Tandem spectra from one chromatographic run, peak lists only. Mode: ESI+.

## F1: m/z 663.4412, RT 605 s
Top (over 50%): 646.4710, 603.4672. High (20 to 50%): 607.4648. Low (up to 5%): 551.4406.

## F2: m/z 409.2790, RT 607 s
Top (over 50%): 391.2996. High (20 to 50%): 392.2666. Mid (5 to 20%): 373.4168, 363.4021, 335.2337, 321.3225. Low (up to 5%): 353.2561, 351.3822, 349.3188, 287.1943.

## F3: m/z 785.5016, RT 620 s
Top (over 50%): 777.1564, 768.6721, 755.4005. High (20 to 50%): 725.5662, 394.3587, 393.2965, 392.2896, 227.1845. Mid (5 to 20%): 767.4951, 756.1276.

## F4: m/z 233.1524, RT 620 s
Top (over 50%): 215.1501, 163.1296. High (20 to 50%): 205.1521, 177.1374, 149.0738, 135.0481. Mid (5 to 20%): 191.1245, 175.2072, 137.1525, 123.1078.

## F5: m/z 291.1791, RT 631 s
Top (over 50%): 273.2094, 235.0395, 221.1315. High (20 to 50%): 179.0291, 169.1061. Mid (5 to 20%): 207.1088, 151.0677, 149.1310. Low (up to 5%): 233.2411, 109.1068.

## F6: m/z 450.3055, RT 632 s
Top (over 50%): 392.2879. Mid (5 to 20%): 433.3114, 432.3291, 405.3076, 387.0646.

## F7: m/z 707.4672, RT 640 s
Top (over 50%): 690.4435, 647.4216. High (20 to 50%): 691.4537. Mid (5 to 20%): 689.7457.

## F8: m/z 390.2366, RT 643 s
Top (over 50%): 306.1609. Mid (5 to 20%): 372.2661, 362.1992, 307.1255. Low (up to 5%): 223.1131.

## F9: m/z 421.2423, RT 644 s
Top (over 50%): 319.1932. High (20 to 50%): 376.2794. Mid (5 to 20%): 375.3120, 337.1869. Low (up to 5%): 403.3091.

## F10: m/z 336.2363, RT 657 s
Top (over 50%): 318.3419. High (20 to 50%): 291.2575. Mid (5 to 20%): 319.3776, 308.3475, 300.3152, 294.3396, 280.2729, 278.2979, 196.1965, 195.2010.

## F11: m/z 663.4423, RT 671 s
Top (over 50%): 646.4452, 603.4557. High (20 to 50%): 607.4543. Low (up to 5%): 551.3416.

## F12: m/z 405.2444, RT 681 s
Top (over 50%): 375.2502, 303.1805. High (20 to 50%): 170.1409. Mid (5 to 20%): 321.1909, 291.1934, 169.1330.

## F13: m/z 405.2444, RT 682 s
Top (over 50%): 375.2507, 303.2172. Mid (5 to 20%): 387.3153, 170.1527. Low (up to 5%): 169.1536.

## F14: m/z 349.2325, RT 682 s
Top (over 50%): 249.1450, 221.1503. High (20 to 50%): 349.2333, 279.1554, 179.0671. Mid (5 to 20%): 321.2384, 261.1449, 233.1502, 149.0591. Low (up to 5%): 331.2232.

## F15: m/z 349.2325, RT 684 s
Top (over 50%): 331.2686, 279.1237, 249.1028. Mid (5 to 20%): 321.2491, 313.2707, 303.2646, 291.2699, 247.1148, 233.1032, 195.0675.

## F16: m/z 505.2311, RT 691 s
Top (over 50%): 487.2018, 393.2511. High (20 to 50%): 488.3867, 459.3095, 447.3630, 227.1303. Mid (5 to 20%): 496.6522, 449.3231, 445.3315, 399.2040.

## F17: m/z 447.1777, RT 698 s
Top (over 50%): 438.4554, 430.3041, 429.2236, 341.1461. High (20 to 50%): 307.2141, 289.2328, 141.0513. Mid (5 to 20%): 355.2144, 233.0451, 219.1281.

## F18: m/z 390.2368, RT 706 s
Top (over 50%): 306.1568. High (20 to 50%): 390.2343. Mid (5 to 20%): 362.1998, 307.1274.

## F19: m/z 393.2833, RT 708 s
Top (over 50%): 375.2463, 309.1999. High (20 to 50%): 308.1963. Mid (5 to 20%): 335.3031, 333.2386, 307.1844, 290.2438, 261.1449, 207.1126, 149.0595.

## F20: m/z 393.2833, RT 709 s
Top (over 50%): 376.2878, 375.3138. Mid (5 to 20%): 309.2394.

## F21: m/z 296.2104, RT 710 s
Top (over 50%): 279.2500. High (20 to 50%): 278.2928. Mid (5 to 20%): 261.2649, 223.1302, 222.1640. Low (up to 5%): 240.2878, 198.1900, 167.1848.

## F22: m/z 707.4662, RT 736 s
Top (over 50%): 690.4856, 647.5286. Mid (5 to 20%): 691.5511. Low (up to 5%): 699.0491.

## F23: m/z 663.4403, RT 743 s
Top (over 50%): 646.4020, 603.4258. High (20 to 50%): 607.4184. Low (up to 5%): 655.0461.

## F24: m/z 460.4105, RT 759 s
Top (over 50%): 348.3414. High (20 to 50%): 321.3038. Mid (5 to 20%): 443.3419, 442.3653, 349.3293, 347.3574, 140.1429.

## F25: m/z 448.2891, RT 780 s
Top (over 50%): 390.2573. High (20 to 50%): 439.9148. Mid (5 to 20%): 431.3391, 430.4048, 403.3333.

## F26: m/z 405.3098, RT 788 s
Top (over 50%): 375.2651, 303.1989. High (20 to 50%): 170.1368. Mid (5 to 20%): 387.2646, 169.1526.

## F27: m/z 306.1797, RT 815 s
Top (over 50%): 306.1803. Mid (5 to 20%): 222.1232, 213.2401. Low (up to 5%): 223.1071, 212.2370, 92.0569, 91.0535.

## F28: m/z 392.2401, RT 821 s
Top (over 50%): 392.2442, 308.1919. High (20 to 50%): 374.2418, 307.1834. Mid (5 to 20%): 306.1807, 290.1810. Low (up to 5%): 289.1776.

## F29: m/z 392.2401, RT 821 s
Top (over 50%): 374.2355, 308.1494. High (20 to 50%): 392.2394, 307.1986. Mid (5 to 20%): 309.2247, 306.1753, 290.1499. Low (up to 5%): 289.3099.

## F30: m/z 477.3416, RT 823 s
Top (over 50%): 390.2136. Mid (5 to 20%): 460.3920, 459.4234. Low (up to 5%): 419.3700, 377.7142.

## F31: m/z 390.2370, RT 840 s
Top (over 50%): 306.2391. Mid (5 to 20%): 362.2882, 307.1963. Low (up to 5%): 223.1501.

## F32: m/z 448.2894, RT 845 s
Top (over 50%): 390.2847. Low (up to 5%): 431.2892, 430.4248.

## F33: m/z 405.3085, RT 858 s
Top (over 50%): 375.2626, 303.1908. High (20 to 50%): 170.1362. Mid (5 to 20%): 387.3033, 169.1707.

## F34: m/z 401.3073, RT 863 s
Top (over 50%): 384.3076. Mid (5 to 20%): 383.4143, 301.1855, 300.2220.

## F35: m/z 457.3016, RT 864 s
Top (over 50%): 439.4179, 399.2990. High (20 to 50%): 440.3206. Mid (5 to 20%): 449.2589, 425.3425, 412.4401, 411.4033, 401.2927, 394.3826, 383.3006.

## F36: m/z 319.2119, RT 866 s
Top (over 50%): 301.2344, 263.1196, 197.1606. High (20 to 50%): 137.1246. Mid (5 to 20%): 261.2528, 217.2009, 207.0630, 179.0959, 165.1774, 149.0825.

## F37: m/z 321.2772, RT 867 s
Top (over 50%): 321.2753, 303.2365. Mid (5 to 20%): 285.2240, 265.1733, 263.2281, 233.1950, 209.1996, 151.1341, 149.0993, 137.1528.

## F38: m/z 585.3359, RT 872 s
Top (over 50%): 371.2394, 216.1358. Mid (5 to 20%): 568.4696, 567.4557, 538.4454, 453.3495, 331.1588, 298.1943. Low (up to 5%): 159.1609.

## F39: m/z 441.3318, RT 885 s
Top (over 50%): 315.1547. Mid (5 to 20%): 432.7910, 424.3510, 423.3465, 381.2626, 334.8687, 291.3140.

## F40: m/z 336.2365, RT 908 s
Top (over 50%): 319.3137. High (20 to 50%): 318.2461, 301.3028. Mid (5 to 20%): 291.3309. Low (up to 5%): 280.2310.

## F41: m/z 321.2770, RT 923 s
Top (over 50%): 321.2726, 303.2640. Mid (5 to 20%): 285.2463, 265.2741, 237.1303, 233.1050, 209.1394, 151.1842, 149.1249, 123.1653.

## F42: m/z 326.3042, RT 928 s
Top (over 50%): 326.3084, 298.3009. High (20 to 50%): 309.2810, 308.2854, 183.1273. Mid (5 to 20%): 291.2404, 284.2925, 270.1813. Low (up to 5%): 268.2429, 256.2474.

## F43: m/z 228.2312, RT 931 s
Top (over 50%): 211.1197, 193.1248. High (20 to 50%): 210.1966, 175.1560. Low (up to 5%): 211.7547, 192.1589.

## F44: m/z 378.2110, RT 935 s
Top (over 50%): 360.3220, 304.2611. High (20 to 50%): 361.3732, 333.2752, 332.2941. Mid (5 to 20%): 346.1861, 320.3064, 315.2838, 227.2001, 113.0587.

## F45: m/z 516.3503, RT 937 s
Top (over 50%): 499.3956. High (20 to 50%): 471.4429. Mid (5 to 20%): 508.0006, 498.3576, 481.3059, 453.2694, 404.2971, 377.4234, 373.1624, 359.2558.

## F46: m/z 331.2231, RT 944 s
Top (over 50%): 261.1577. Mid (5 to 20%): 313.2575, 303.1933, 149.0691. Low (up to 5%): 209.2215.

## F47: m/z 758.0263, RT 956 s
Top (over 50%): 740.6536, 657.7831. High (20 to 50%): 741.5249, 739.7578, 658.4745, 340.0796, 228.2796, 227.2380. Mid (5 to 20%): 723.6515, 722.6058.

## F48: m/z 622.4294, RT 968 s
Top (over 50%): 577.3625, 309.2086. High (20 to 50%): 605.4121, 567.2690, 443.2665, 184.0619. Mid (5 to 20%): 613.7827, 610.7826, 604.5676, 566.3323.

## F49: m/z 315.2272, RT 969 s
Top (over 50%): 297.2645, 117.0816. High (20 to 50%): 298.3340, 259.1900, 193.1487, 149.1723. Mid (5 to 20%): 245.1536, 231.1814, 209.0387, 195.1978.

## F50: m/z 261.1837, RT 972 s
Top (over 50%): 243.2034, 205.1690, 191.1365, 177.1855, 163.1401, 149.1002. High (20 to 50%): 203.1575, 135.0977. Mid (5 to 20%): 217.1888, 201.1048.

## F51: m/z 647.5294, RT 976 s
Top (over 50%): 647.5311, 535.4011, 508.3681. High (20 to 50%): 600.5170. Mid (5 to 20%): 629.4941, 563.3593, 547.4606, 536.4380, 526.4053. Low (up to 5%): 630.4459.

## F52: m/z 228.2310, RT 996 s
Top (over 50%): 211.2571, 193.1847. High (20 to 50%): 210.1481, 175.1371. Mid (5 to 20%): 192.2174, 166.1351, 127.1575. Low (up to 5%): 170.1991, 129.0349, 60.0582.

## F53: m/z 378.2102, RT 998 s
Top (over 50%): 304.2320, 228.2028. High (20 to 50%): 360.2972, 227.1988, 193.1388, 99.0434, 95.0847. Mid (5 to 20%): 302.2664, 287.7098, 201.9015.

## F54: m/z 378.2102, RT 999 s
Top (over 50%): 360.3403, 228.2260. High (20 to 50%): 361.3255, 227.2751. Mid (5 to 20%): 342.4211, 333.2902, 332.2807, 322.2553, 304.3717, 123.1531.

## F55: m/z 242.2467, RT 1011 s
Top (over 50%): 225.2391, 207.1609, 206.1584. High (20 to 50%): 192.2231, 186.2010, 144.1588. Mid (5 to 20%): 196.2258, 189.2018, 172.1263, 158.1478.

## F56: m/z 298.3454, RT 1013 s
Top (over 50%): 281.2520, 280.2796. High (20 to 50%): 270.2732, 263.2469. Mid (5 to 20%): 262.2732, 245.2520.

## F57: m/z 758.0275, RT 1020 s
Top (over 50%): 741.5479, 740.6145, 722.7581, 340.0149. High (20 to 50%): 739.5406, 723.6393, 713.5278, 503.2200, 281.2184, 255.1833.

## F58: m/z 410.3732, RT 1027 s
Top (over 50%): 393.3239, 392.3537, 350.3224. High (20 to 50%): 352.3318. Mid (5 to 20%): 374.3460, 369.0449, 365.2762, 351.2747, 288.1761, 250.2774.

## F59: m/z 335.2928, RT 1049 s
Top (over 50%): 317.2883. Mid (5 to 20%): 299.2858, 265.2052, 251.3073, 237.2379, 209.2068, 165.2061, 137.1753, 123.1368, 109.1481.

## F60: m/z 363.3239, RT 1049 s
Top (over 50%): 363.3216. High (20 to 50%): 137.0956, 123.1164, 109.1007. Mid (5 to 20%): 251.0457, 139.1114, 135.1163, 133.0857, 121.1008, 95.0849.

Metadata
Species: Homo sapiens
MS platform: LTQ Orbitrap Velos
Study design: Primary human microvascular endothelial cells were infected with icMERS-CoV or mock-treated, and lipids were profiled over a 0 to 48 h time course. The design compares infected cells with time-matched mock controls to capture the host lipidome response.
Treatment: icMERS-CoV infection
Extract: MPLEx chloroform phase (lipids)
Material: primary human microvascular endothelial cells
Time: 0 h
Method: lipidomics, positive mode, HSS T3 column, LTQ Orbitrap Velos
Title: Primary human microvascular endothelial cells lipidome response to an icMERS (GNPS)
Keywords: omics, lipidomics, MERS-CoV
